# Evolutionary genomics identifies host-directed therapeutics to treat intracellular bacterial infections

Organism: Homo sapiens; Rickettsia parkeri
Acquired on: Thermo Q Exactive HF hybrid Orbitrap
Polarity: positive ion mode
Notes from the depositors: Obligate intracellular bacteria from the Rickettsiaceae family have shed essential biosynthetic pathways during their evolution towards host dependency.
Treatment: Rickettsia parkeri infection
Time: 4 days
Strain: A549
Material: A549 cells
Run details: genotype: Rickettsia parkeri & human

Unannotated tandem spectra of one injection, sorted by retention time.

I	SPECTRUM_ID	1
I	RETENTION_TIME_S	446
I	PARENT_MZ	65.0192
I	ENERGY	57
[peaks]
50.4162 / 799
51.4279 / 899
54.2527 / 830
54.5937 / 738
55.7580 / 885
56.7276 / 751
56.7311 / 864
59.4663 / 818
60.5420 / 769
61.6804 / 733
62.3855 / 810
62.6953 / 763
62.7052 / 999
62.7281 / 980
63.0601 / 886
END

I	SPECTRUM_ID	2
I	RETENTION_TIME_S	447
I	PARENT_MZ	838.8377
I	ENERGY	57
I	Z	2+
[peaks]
158.9641 / 643
226.9514 / 581
294.9381 / 67
362.9264 / 417
430.9137 / 999
498.9015 / 272
566.8882 / 192
634.8751 / 68
702.8630 / 63
770.8549 / 47
838.8362 / 22
END

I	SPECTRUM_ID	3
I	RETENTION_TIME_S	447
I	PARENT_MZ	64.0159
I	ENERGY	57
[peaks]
58.0035 / 868
60.5196 / 999
END

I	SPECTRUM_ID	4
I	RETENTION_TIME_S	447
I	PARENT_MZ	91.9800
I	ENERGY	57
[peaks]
52.5605 / 955
58.7671 / 999
63.1314 / 844
80.8499 / 959
END

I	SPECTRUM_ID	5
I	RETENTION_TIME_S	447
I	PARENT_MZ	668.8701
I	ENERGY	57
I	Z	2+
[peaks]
158.9641 / 504
226.9514 / 999
294.9392 / 46
338.0735 / 28
362.9265 / 342
430.9132 / 471
450.8208 / 32
498.9022 / 180
566.8894 / 157
597.5490 / 27
599.4225 / 29
634.8693 / 58
1216.3988 / 28
END

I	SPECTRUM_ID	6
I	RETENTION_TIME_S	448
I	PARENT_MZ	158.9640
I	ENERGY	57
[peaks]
90.9767 / 999
END

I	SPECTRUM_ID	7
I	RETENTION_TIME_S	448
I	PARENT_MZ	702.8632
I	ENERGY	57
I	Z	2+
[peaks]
158.9641 / 728
226.9514 / 946
294.9388 / 200
362.9260 / 999
430.9134 / 715
498.9011 / 91
566.8892 / 45
634.8746 / 25
END

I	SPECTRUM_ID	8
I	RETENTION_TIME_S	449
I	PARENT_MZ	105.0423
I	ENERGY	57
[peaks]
58.4802 / 799
62.5424 / 999
81.9715 / 939
END

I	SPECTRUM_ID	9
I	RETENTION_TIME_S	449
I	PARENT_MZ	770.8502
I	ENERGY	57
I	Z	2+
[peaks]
158.9640 / 912
226.9514 / 957
294.9384 / 99
362.9261 / 907
430.9135 / 999
498.9012 / 192
566.8898 / 91
634.8757 / 44
702.8642 / 52
770.8482 / 25
END

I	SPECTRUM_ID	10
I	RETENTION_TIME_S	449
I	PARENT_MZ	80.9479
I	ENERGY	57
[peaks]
61.9704 / 111
63.9599 / 88
80.9480 / 999
END

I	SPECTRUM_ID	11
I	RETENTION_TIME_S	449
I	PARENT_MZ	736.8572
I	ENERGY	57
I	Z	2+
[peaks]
158.9640 / 622
219.6946 / 21
226.9255 / 32
226.9513 / 999
294.9391 / 39
302.6565 / 42
362.9254 / 305
430.9136 / 394
498.8987 / 173
566.8898 / 184
634.8760 / 121
702.8660 / 91
711.6841 / 21
770.8489 / 48
838.8435 / 22
861.3975 / 21
1424.4243 / 21
END

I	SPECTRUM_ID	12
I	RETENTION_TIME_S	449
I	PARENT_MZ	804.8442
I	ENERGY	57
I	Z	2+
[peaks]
158.9641 / 700
226.9515 / 999
294.9390 / 36
362.9259 / 250
430.9128 / 334
498.9016 / 135
566.8885 / 140
634.8743 / 133
702.8644 / 184
709.1064 / 25
770.8454 / 129
838.8308 / 53
906.8229 / 34
END

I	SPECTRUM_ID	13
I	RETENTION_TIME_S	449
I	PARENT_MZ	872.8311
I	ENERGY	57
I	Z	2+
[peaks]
127.0230 / 22
131.8879 / 24
158.9641 / 498
226.9514 / 999
226.9784 / 22
294.9385 / 64
362.9247 / 239
430.9144 / 280
498.9012 / 164
502.2389 / 33
566.8887 / 177
634.8751 / 166
702.8647 / 180
770.8484 / 210
838.8364 / 121
877.4000 / 24
906.8281 / 50
1280.8748 / 24
END

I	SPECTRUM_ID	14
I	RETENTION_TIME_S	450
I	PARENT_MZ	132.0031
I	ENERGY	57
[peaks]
50.2593 / 301
74.9807 / 329
86.0966 / 999
END

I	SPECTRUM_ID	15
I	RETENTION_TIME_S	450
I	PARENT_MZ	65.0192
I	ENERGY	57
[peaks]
54.8265 / 999
END

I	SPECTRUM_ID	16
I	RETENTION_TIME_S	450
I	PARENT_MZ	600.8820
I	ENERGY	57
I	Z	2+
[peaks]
90.9768 / 906
97.3488 / 182
158.9644 / 546
164.7054 / 198
226.9507 / 999
233.9809 / 212
362.9258 / 383
430.9131 / 667
END

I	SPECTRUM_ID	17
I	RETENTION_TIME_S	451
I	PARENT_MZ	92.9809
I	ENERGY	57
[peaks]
79.8336 / 999
89.5092 / 998
END

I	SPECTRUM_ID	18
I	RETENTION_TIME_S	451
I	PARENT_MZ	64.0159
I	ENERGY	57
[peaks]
51.2644 / 879
60.6864 / 999
END

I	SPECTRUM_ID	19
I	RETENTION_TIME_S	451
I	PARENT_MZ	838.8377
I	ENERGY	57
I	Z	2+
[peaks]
158.9640 / 862
226.9513 / 692
294.9377 / 50
362.9259 / 404
430.9133 / 999
498.9010 / 299
566.8881 / 200
634.8748 / 77
702.8628 / 61
770.8515 / 38
838.8351 / 26
END

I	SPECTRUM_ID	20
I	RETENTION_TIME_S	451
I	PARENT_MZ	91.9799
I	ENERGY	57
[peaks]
52.2864 / 999
69.6922 / 938
END

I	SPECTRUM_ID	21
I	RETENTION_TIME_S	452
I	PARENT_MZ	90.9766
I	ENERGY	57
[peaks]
53.1173 / 608
53.9223 / 679
54.1365 / 609
62.8801 / 582
62.9820 / 999
64.1048 / 666
90.9768 / 680
END

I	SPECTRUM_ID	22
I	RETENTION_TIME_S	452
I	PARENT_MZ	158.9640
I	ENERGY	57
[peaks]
90.9766 / 999
END

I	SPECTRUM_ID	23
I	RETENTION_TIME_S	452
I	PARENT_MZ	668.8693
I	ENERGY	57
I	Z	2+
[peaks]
102.9256 / 31
107.5199 / 31
127.8156 / 33
130.6452 / 30
151.9244 / 30
158.9640 / 618
173.5737 / 28
213.2552 / 30
226.9513 / 999
294.9378 / 33
362.9270 / 330
430.9140 / 344
498.9013 / 124
566.8919 / 148
634.8738 / 83
769.0576 / 36
874.3615 / 38
1215.6838 / 32
END

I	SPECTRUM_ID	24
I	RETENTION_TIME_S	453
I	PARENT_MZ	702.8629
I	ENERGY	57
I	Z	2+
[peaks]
158.9641 / 744
226.9514 / 873
294.9389 / 185
362.9261 / 999
430.9136 / 676
498.9018 / 79
566.8879 / 41
702.8641 / 20
END

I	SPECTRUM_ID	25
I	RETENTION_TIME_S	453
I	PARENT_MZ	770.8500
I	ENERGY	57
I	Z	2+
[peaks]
158.9640 / 636
226.9514 / 842
294.9389 / 114
362.9262 / 867
430.9136 / 999
498.9008 / 186
566.8877 / 83
634.8723 / 40
702.8632 / 43
770.8483 / 22
END

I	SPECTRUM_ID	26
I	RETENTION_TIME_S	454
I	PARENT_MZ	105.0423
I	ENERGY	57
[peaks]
60.6259 / 805
77.5480 / 999
81.2765 / 791
99.0351 / 825
END

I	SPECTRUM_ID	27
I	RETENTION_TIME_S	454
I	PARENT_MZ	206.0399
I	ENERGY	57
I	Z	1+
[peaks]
62.9816 / 16
174.0137 / 82
188.0291 / 30
206.0399 / 999
END

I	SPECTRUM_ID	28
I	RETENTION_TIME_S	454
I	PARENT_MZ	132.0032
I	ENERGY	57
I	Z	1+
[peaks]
56.9787 / 383
58.7525 / 339
58.8440 / 322
59.2916 / 368
68.7847 / 369
70.6882 / 370
86.0966 / 999
104.2012 / 389
124.4824 / 433
END

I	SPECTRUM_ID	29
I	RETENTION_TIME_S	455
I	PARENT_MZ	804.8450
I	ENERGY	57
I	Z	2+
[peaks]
158.9642 / 617
226.9255 / 36
226.9516 / 999
271.3118 / 21
294.9401 / 26
362.9276 / 218
430.9139 / 277
498.9022 / 105
566.8893 / 180
634.8767 / 126
702.8671 / 155
770.8492 / 90
832.2255 / 25
838.8326 / 56
883.6770 / 23
END

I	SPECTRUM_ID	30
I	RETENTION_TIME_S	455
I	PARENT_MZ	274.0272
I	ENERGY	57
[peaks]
148.0000 / 43
169.8271 / 51
196.1044 / 45
206.0180 / 47
206.0401 / 999
244.9983 / 49
248.9338 / 48
END
